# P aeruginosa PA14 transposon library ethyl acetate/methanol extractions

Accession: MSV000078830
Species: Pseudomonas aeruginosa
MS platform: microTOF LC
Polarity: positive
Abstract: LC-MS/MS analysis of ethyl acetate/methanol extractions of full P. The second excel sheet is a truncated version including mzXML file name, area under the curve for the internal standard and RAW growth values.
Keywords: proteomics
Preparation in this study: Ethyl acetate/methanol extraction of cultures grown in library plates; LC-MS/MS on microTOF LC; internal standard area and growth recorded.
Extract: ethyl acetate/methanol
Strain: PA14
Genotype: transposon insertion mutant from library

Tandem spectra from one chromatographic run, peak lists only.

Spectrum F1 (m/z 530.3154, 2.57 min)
++++ (> 70 %) at m/z 229.1544.
++ (10–30 %) at m/z 127.0921, 155.0820, 230.1543, 274.1606, 384.2429.
+ (≤ 10 %) at m/z 120.0841, 216.1450, 217.1368, 268.1736, 286.1773, 302.1472, 383.2309, 530.3170.

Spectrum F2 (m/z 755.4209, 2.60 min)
++++ (> 70 %) at m/z 212.1051, 229.1523, 440.2531.
++ (10–30 %) at m/z 70.0644, 167.0823, 184.1092, 213.1059, 217.1395, 230.1580, 316.1477, 343.2037, 441.2567, 482.2217.
+ (≤ 10 %) at m/z 309.1484.

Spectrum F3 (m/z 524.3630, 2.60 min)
++++ (> 70 %) at m/z 169.1338, 197.1301.
+++ (30–70 %) at m/z 213.1618, 215.1391, 229.1537.
++ (10–30 %) at m/z 170.1356, 185.1643, 186.1716, 198.1304, 211.1455, 217.1316, 310.2123, 326.2013, 415.2444.

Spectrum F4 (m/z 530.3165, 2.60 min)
++++ (> 70 %) at m/z 229.1567.
++ (10–30 %) at m/z 127.0885, 155.0812, 217.1362, 230.1583, 286.1771, 383.2333.
+ (≤ 10 %) at m/z 120.0851, 227.1178, 245.1343, 274.1619, 284.1446, 302.1582, 388.0256.

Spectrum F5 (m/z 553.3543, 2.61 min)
++++ (> 70 %) at m/z 229.1571, 326.2072.
+++ (30–70 %) at m/z 200.1382, 230.1583.
++ (10–30 %) at m/z 183.1466, 327.2151.
+ (≤ 10 %) at m/z 98.0642, 201.1253, 211.1472, 226.1572, 324.2271, 342.1437, 344.1807, 440.2499.

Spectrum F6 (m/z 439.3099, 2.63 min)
++++ (> 70 %) at m/z 183.1503, 211.1456.
+++ (30–70 %) at m/z 229.1554.
++ (10–30 %) at m/z 116.0723, 184.1513, 212.1468, 326.2096.
+ (≤ 10 %) at m/z 70.0662, 86.0981, 98.0603, 167.1504, 185.1528, 230.1541, 324.2291.

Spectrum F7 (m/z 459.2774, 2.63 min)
++++ (> 70 %) at m/z 263.1405.
+++ (30–70 %) at m/z 360.1920.
++ (10–30 %) at m/z 70.0655, 169.1341, 197.1281, 361.2008, 364.2175.
+ (≤ 10 %) at m/z 98.0592, 126.0588, 170.1405, 195.1166, 211.1139, 217.1246, 264.1430.

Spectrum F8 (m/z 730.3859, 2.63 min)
++++ (> 70 %) at m/z 244.1674.
++ (10–30 %) at m/z 147.1139, 217.1362, 226.1556, 340.1340, 488.2858.
+ (≤ 10 %) at m/z 129.1039, 218.1375, 243.0762, 245.1640, 257.0948, 391.2329, 459.2038, 489.2864.

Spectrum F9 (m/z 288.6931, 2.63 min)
++++ (> 70 %) at m/z 223.1570.
+++ (30–70 %) at m/z 110.0720, 178.1332.
++ (10–30 %) at m/z 70.0659, 111.0750, 116.0754, 179.1396, 202.1108, 206.1264, 224.1616, 251.1544.
+ (≤ 10 %) at m/z 93.0466, 122.0689, 252.1489.

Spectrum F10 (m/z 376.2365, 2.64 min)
++++ (> 70 %) at m/z 229.1589.
+++ (30–70 %) at m/z 120.0813.
++ (10–30 %) at m/z 70.0649, 86.0948, 230.1576.
+ (≤ 10 %) at m/z 70.8883, 84.0488, 98.0516, 116.0738, 123.0993, 153.0683, 188.0698, 227.1091, 233.1478.

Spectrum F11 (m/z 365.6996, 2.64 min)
++++ (> 70 %) at m/z 167.0816.
+++ (30–70 %) at m/z 217.1355, 244.1704.
++ (10–30 %) at m/z 120.0821, 147.1178, 168.0884, 226.1447, 245.1380, 257.0850.
+ (≤ 10 %) at m/z 209.1216, 216.0886, 218.1456, 265.1364, 312.1633.

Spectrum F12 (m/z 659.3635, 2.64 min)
++++ (> 70 %) at m/z 344.1863.
+++ (30–70 %) at m/z 169.0977.
++ (10–30 %) at m/z 141.1042, 199.1123, 227.1049, 228.1121, 229.1228, 345.1829.
+ (≤ 10 %) at m/z 217.1330, 230.1089, 245.1224, 298.1600, 316.1669, 491.2546.

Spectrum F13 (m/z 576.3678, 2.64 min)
++++ (> 70 %) at m/z 223.1537.
+++ (30–70 %) at m/z 110.0724, 178.1337, 211.1441, 229.1540, 251.1532, 326.2115.
++ (10–30 %) at m/z 86.0967, 183.1519, 212.1503, 252.1549, 267.1329, 440.2937.
+ (≤ 10 %) at m/z 244.1662.

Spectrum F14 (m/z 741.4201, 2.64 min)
++++ (> 70 %) at m/z 230.1149, 337.2254, 512.2836.
+++ (30–70 %) at m/z 155.0867, 183.1511, 365.2132, 484.2926.
++ (10–30 %) at m/z 127.0915, 211.1417, 245.1326, 252.1332, 471.2310, 513.2910, 594.3137.

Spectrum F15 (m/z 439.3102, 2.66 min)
++++ (> 70 %) at m/z 183.1501, 211.1453.
++ (10–30 %) at m/z 116.0735, 229.1548, 326.2109.
+ (≤ 10 %) at m/z 70.0642, 86.0974, 98.0613, 184.1523, 212.1496, 230.1645, 324.2275, 327.2053, 336.1920.

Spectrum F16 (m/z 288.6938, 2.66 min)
++++ (> 70 %) at m/z 110.0734.
+++ (30–70 %) at m/z 178.1335, 223.1581.
++ (10–30 %) at m/z 70.0668, 116.0723, 179.1390, 251.1515.
+ (≤ 10 %) at m/z 83.0635, 86.1003, 111.0754, 138.0680, 167.0897, 206.1309, 224.1608.

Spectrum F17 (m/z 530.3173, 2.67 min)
++++ (> 70 %) at m/z 229.1573.
++ (10–30 %) at m/z 127.0871, 155.0836, 217.1360, 286.1801, 383.2320.
+ (≤ 10 %) at m/z 120.0805, 218.1353, 230.1587, 245.1328, 252.1354, 284.1393, 302.1502, 393.2160.

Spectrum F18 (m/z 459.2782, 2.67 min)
++++ (> 70 %) at m/z 263.1409.
+++ (30–70 %) at m/z 360.1929.
++ (10–30 %) at m/z 70.0658, 126.0562, 169.1329, 197.1359, 264.1439, 361.1981.
+ (≤ 10 %) at m/z 72.0824, 120.0801, 166.0860, 195.1203, 229.1622, 364.2213.

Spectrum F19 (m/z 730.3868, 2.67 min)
++++ (> 70 %) at m/z 244.1660.
++ (10–30 %) at m/z 147.1153, 217.1322, 218.1362, 226.1582, 245.1664, 340.1283.
+ (≤ 10 %) at m/z 70.0661, 120.0841, 133.0596, 246.1724, 459.2036, 488.2818, 489.2932.

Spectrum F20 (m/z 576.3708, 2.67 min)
++++ (> 70 %) at m/z 211.1448, 223.1570, 251.1532.
+++ (30–70 %) at m/z 183.1506, 326.2105.
++ (10–30 %) at m/z 110.0738, 178.1375, 184.1548, 224.1532, 324.2347, 327.2076, 461.2895.
+ (≤ 10 %) at m/z 206.1333, 433.2961.

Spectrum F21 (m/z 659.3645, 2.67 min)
++++ (> 70 %) at m/z 344.1830.
++ (10–30 %) at m/z 141.1047, 169.0993, 199.1095, 217.1323, 227.1046, 229.1198, 316.1666, 345.1878, 491.2516.
+ (≤ 10 %) at m/z 120.0808, 247.1314, 298.1564, 326.1765.

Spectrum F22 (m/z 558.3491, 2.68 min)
++++ (> 70 %) at m/z 263.1413, 360.1942.
++ (10–30 %) at m/z 264.1429, 361.1953.
+ (≤ 10 %) at m/z 70.0669, 126.0571, 167.1180, 171.1485, 195.1123, 199.1465, 229.1562, 326.2124, 327.2152, 362.2122.

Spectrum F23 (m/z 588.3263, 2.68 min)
++++ (> 70 %) at m/z 344.1844.
+++ (30–70 %) at m/z 227.1012, 229.1329.
++ (10–30 %) at m/z 180.0281, 183.1477, 199.1085, 211.1499, 217.1361, 228.1045, 230.1159, 235.1621, 263.1554, 302.1012, 345.1763.

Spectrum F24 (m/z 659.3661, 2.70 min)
++++ (> 70 %) at m/z 344.1860.
+++ (30–70 %) at m/z 227.1048.
++ (10–30 %) at m/z 141.1031, 169.0993, 199.1093, 229.1215, 316.1683, 345.1894.
+ (≤ 10 %) at m/z 120.0834, 217.1364, 245.1253, 247.1309, 298.1588, 491.2519.

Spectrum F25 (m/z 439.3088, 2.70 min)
++++ (> 70 %) at m/z 183.1515, 211.1458.
+++ (30–70 %) at m/z 229.1559.
++ (10–30 %) at m/z 116.0740, 326.2137.
+ (≤ 10 %) at m/z 70.0662, 86.0976, 126.0589, 184.1539, 197.1666, 212.1462, 230.1587, 324.2353, 327.2110.

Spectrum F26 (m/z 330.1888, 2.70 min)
++++ (> 70 %) at m/z 169.0985.
+++ (30–70 %) at m/z 120.0830, 141.1037, 217.1344, 270.1652, 298.1585.
++ (10–30 %) at m/z 70.0650, 84.0469, 183.1125, 199.1167, 202.1112, 218.1376, 229.1186, 245.1331.

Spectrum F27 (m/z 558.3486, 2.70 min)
++++ (> 70 %) at m/z 263.1421, 360.1951.
++ (10–30 %) at m/z 264.1444, 361.1989.
+ (≤ 10 %) at m/z 70.0652, 86.0947, 98.0586, 166.0885, 167.1146, 171.1524, 199.1485, 217.1286, 229.1528, 362.1953.

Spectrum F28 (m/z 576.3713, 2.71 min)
++++ (> 70 %) at m/z 211.1461, 223.1582, 251.1514.
+++ (30–70 %) at m/z 110.0749, 183.1513, 326.2091.
++ (10–30 %) at m/z 178.1355, 224.1631, 252.1547, 327.2182, 461.2864.
+ (≤ 10 %) at m/z 116.0765, 229.1500, 230.1596.

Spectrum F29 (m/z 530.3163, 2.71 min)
++++ (> 70 %) at m/z 229.1578.
++ (10–30 %) at m/z 127.0867, 155.0821, 217.1335, 230.1592, 383.2318.
+ (≤ 10 %) at m/z 120.0817, 183.1496, 218.1457, 245.1303, 284.1422, 286.1800, 302.1532, 384.2276.

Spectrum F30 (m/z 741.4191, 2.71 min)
++++ (> 70 %) at m/z 230.1159, 512.2880.
+++ (30–70 %) at m/z 155.0815, 183.1515, 337.2222, 365.2216, 484.2899.
++ (10–30 %) at m/z 217.1332, 245.1293, 284.1402, 303.1524, 366.2256, 513.2889, 594.3192.

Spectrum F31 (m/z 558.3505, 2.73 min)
++++ (> 70 %) at m/z 263.1414, 360.1939.
++ (10–30 %) at m/z 264.1429, 361.1978.
+ (≤ 10 %) at m/z 70.0666, 166.0877, 169.1310, 171.1523, 195.1147, 199.1468, 217.1299, 229.1559, 297.1830, 327.2098.

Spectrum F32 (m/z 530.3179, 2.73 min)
++++ (> 70 %) at m/z 229.1574.
++ (10–30 %) at m/z 127.0863, 155.0832, 286.1768, 383.2249.
+ (≤ 10 %) at m/z 70.0643, 165.0706, 217.1351, 230.1540, 245.1325, 256.1526, 274.1619, 284.1416, 393.2145.

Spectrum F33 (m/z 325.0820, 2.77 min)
++++ (> 70 %) at m/z 172.0434.
+++ (30–70 %) at m/z 190.0319.
++ (10–30 %) at m/z 128.0562, 146.0273, 180.0507, 181.0643, 192.0463, 202.1078, 211.0930.
+ (≤ 10 %) at m/z 121.0919, 160.0465, 184.0874, 222.1176, 272.1466.

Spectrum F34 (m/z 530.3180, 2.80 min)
++++ (> 70 %) at m/z 229.1570.
++ (10–30 %) at m/z 155.0825, 230.1608, 286.1775, 383.2332.
+ (≤ 10 %) at m/z 70.0667, 120.0819, 127.0876, 183.1500, 217.1355, 245.1308, 274.1574, 284.1376, 302.1526.

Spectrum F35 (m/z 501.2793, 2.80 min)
++++ (> 70 %) at m/z 230.1163.
+++ (30–70 %) at m/z 213.0887.
++ (10–30 %) at m/z 136.0720, 183.0945, 183.1533, 217.1335, 231.1199, 233.1290, 240.1763, 245.1329, 252.1352, 261.1275, 337.2285, 476.2542.

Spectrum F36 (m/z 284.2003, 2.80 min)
++++ (> 70 %) at m/z 202.1090.
+++ (30–70 %) at m/z 143.0983, 145.0499.
++ (10–30 %) at m/z 123.1197, 151.0250, 156.0959, 162.0559, 172.1204, 184.1021, 203.1099.
+ (≤ 10 %) at m/z 95.0580, 175.0429, 193.0327, 229.1554.

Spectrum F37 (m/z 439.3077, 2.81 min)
++++ (> 70 %) at m/z 229.1574, 326.2093.
+++ (30–70 %) at m/z 183.1528, 211.1480.
++ (10–30 %) at m/z 70.0686, 86.0966, 184.1489, 195.1106, 230.1579, 327.2111.
+ (≤ 10 %) at m/z 98.0673, 115.0462, 249.1018, 384.4557.

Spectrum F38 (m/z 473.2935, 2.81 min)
++++ (> 70 %) at m/z 229.1566.
+++ (30–70 %) at m/z 217.1336.
++ (10–30 %) at m/z 120.0842, 245.1275.
+ (≤ 10 %) at m/z 72.0840, 109.1017, 206.0236, 233.1287, 247.0593, 269.1688, 337.1514, 360.1796, 375.1637, 392.2186.

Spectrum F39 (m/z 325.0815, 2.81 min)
++++ (> 70 %) at m/z 172.0460.
+++ (30–70 %) at m/z 146.0276, 190.0307.
++ (10–30 %) at m/z 120.0458, 171.1267, 173.0530, 180.0517, 221.9945.
+ (≤ 10 %) at m/z 100.0217, 131.0528, 138.1066, 148.0207, 209.7919, 282.0894.

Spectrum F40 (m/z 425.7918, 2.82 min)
++++ (> 70 %) at m/z 202.1081.
++ (10–30 %) at m/z 143.0948, 145.0521, 169.1193, 184.1342, 216.1077, 227.1404, 241.0491, 289.0153, 319.1627, 336.1894, 356.2226, 384.7324, 386.1449.

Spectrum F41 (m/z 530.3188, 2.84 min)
++++ (> 70 %) at m/z 229.1576.
++ (10–30 %) at m/z 127.0889, 155.0838, 230.1602.
+ (≤ 10 %) at m/z 70.0666, 120.0817, 128.0897, 183.1513, 217.1352, 245.1311, 274.1564, 284.1426, 302.1520, 376.2267.

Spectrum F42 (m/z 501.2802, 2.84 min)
++++ (> 70 %) at m/z 230.1157.
+++ (30–70 %) at m/z 213.0887.
++ (10–30 %) at m/z 70.0664, 136.0781, 155.0813, 183.1504, 184.0805, 217.1351, 229.1029, 233.1322, 240.1784, 245.1300, 261.1292, 337.2252.

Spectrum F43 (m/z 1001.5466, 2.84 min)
++++ (> 70 %) at m/z 337.2240.
+++ (30–70 %) at m/z 230.1168, 365.2184, 594.3231.
++ (10–30 %) at m/z 155.0845, 183.1528, 229.1487, 233.1274, 245.1298, 252.1337, 261.1279, 338.2347, 408.1871, 595.3349.

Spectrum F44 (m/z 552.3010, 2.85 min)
++++ (> 70 %) at m/z 439.1971.
+++ (30–70 %) at m/z 229.1578.
++ (10–30 %) at m/z 297.1415, 342.1459, 438.2087, 440.1999.
+ (≤ 10 %) at m/z 183.1537, 211.1458, 217.1399, 296.1427, 343.1504, 433.2312, 453.3069, 483.2494.

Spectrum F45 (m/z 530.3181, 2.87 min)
++++ (> 70 %) at m/z 229.1565.
+++ (30–70 %) at m/z 155.0834.
++ (10–30 %) at m/z 127.0885, 230.1586.
+ (≤ 10 %) at m/z 70.0646, 120.0813, 156.0844, 183.1527, 217.1340, 245.1289, 274.1570, 284.1382, 302.1514, 399.2036.

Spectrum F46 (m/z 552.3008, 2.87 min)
++++ (> 70 %) at m/z 439.1931.
+++ (30–70 %) at m/z 211.1437, 229.1597, 230.1578, 296.1350, 310.1961, 342.1439.
++ (10–30 %) at m/z 70.0591, 168.0801, 183.1549, 184.1490, 195.0777, 212.1065, 326.2047.

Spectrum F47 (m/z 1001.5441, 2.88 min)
++++ (> 70 %) at m/z 337.2238.
+++ (30–70 %) at m/z 230.1169, 252.1418, 365.2234, 594.3276.
++ (10–30 %) at m/z 136.0766, 183.1503, 217.1312, 233.1329, 261.1232, 268.1658, 338.2311, 484.2962, 595.3169.

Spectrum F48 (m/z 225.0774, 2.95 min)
++++ (> 70 %) at m/z 179.0625.
+++ (30–70 %) at m/z 207.0603.
++ (10–30 %) at m/z 152.0523, 180.0607.
+ (≤ 10 %) at m/z 144.0566, 156.0873, 170.0686, 181.0725, 197.0672, 206.0807, 208.0616.

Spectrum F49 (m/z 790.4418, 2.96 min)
++++ (> 70 %) at m/z 383.2313.
+++ (30–70 %) at m/z 229.1550.
++ (10–30 %) at m/z 136.0755, 155.0853, 230.1546, 233.1290, 245.1287, 261.1262, 286.1779, 287.1755, 384.2299, 390.1777, 408.1884, 530.2972.

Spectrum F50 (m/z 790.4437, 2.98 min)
++++ (> 70 %) at m/z 383.2312.
+++ (30–70 %) at m/z 229.1573.
++ (10–30 %) at m/z 233.1335, 261.1269, 286.1750, 384.2358, 530.3005.
+ (≤ 10 %) at m/z 136.0773, 155.0814, 217.1362, 230.1612, 234.1290, 505.2407, 562.2717.

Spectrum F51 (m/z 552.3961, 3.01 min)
++++ (> 70 %) at m/z 229.1568.
+++ (30–70 %) at m/z 183.1503, 211.1453.
++ (10–30 %) at m/z 324.2314.
+ (≤ 10 %) at m/z 86.1000, 98.0620, 184.1503, 230.1596, 255.1701, 296.2365, 306.2219, 307.2266, 342.2379, 439.2943.

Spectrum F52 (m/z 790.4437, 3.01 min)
++++ (> 70 %) at m/z 383.2289.
+++ (30–70 %) at m/z 229.1562, 261.1250.
++ (10–30 %) at m/z 120.0822, 155.0825, 217.1338, 230.1620, 233.1268, 245.1284, 286.1782, 384.2282, 408.1892, 530.2856.
+ (≤ 10 %) at m/z 531.3043.

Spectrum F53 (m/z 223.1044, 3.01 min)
++++ (> 70 %) at m/z 179.0606.
++ (10–30 %) at m/z 180.0591, 207.0530.
+ (≤ 10 %) at m/z 54.9257, 113.9611, 150.0935, 152.0484, 159.0637, 171.0731, 177.9806, 181.0916, 196.0813, 197.0725, 208.0679.

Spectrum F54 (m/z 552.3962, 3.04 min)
++++ (> 70 %) at m/z 229.1564.
+++ (30–70 %) at m/z 183.1503, 211.1441.
+ (≤ 10 %) at m/z 70.0674, 86.0946, 87.1030, 212.1469, 230.1566, 297.2466, 306.2184, 324.2299, 340.6827, 342.2419, 439.2849.

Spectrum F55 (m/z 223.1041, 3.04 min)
++++ (> 70 %) at m/z 179.0601.
+++ (30–70 %) at m/z 207.0567.
++ (10–30 %) at m/z 153.0445, 197.0715.
+ (≤ 10 %) at m/z 130.0474, 152.0535, 180.0706, 181.0782, 196.0907, 198.0773, 208.0592.

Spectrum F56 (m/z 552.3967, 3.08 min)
++++ (> 70 %) at m/z 229.1580.
+++ (30–70 %) at m/z 211.1451.
++ (10–30 %) at m/z 183.1513, 230.1628.
+ (≤ 10 %) at m/z 70.0645, 86.0949, 116.0758, 212.1535, 251.8460, 306.2268, 322.1765, 324.2280, 382.1886, 473.7956.

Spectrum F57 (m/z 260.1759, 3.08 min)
++++ (> 70 %) at m/z 175.0645, 186.0904.
+++ (30–70 %) at m/z 159.0702, 162.0541, 188.0703.
++ (10–30 %) at m/z 116.0466, 130.0624, 144.0549, 146.0610, 172.0742, 174.0619, 176.0700, 184.0848, 200.1106.

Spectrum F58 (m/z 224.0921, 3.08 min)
++++ (> 70 %) at m/z 179.0617.
+++ (30–70 %) at m/z 207.0575.
++ (10–30 %) at m/z 180.0664.
+ (≤ 10 %) at m/z 128.0493, 146.0533, 152.0521, 153.0539, 170.0634, 171.0605, 181.0710, 182.0697, 197.0803, 208.0632, 222.1847.

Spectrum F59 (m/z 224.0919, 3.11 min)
++++ (> 70 %) at m/z 179.0604.
+++ (30–70 %) at m/z 207.0564.
++ (10–30 %) at m/z 180.0656, 181.0780, 208.0612.
+ (≤ 10 %) at m/z 98.1086, 120.0493, 130.0405, 152.0514, 153.0481, 170.0612, 171.0603, 197.0726, 206.0744.

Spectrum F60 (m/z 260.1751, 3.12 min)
++++ (> 70 %) at m/z 175.0639.
+++ (30–70 %) at m/z 159.0667.
++ (10–30 %) at m/z 105.0325, 147.0671, 158.0612, 173.0832, 186.0888, 188.0759, 189.0855, 200.1105, 258.1464.
+ (≤ 10 %) at m/z 132.0691, 146.0609, 202.1082.
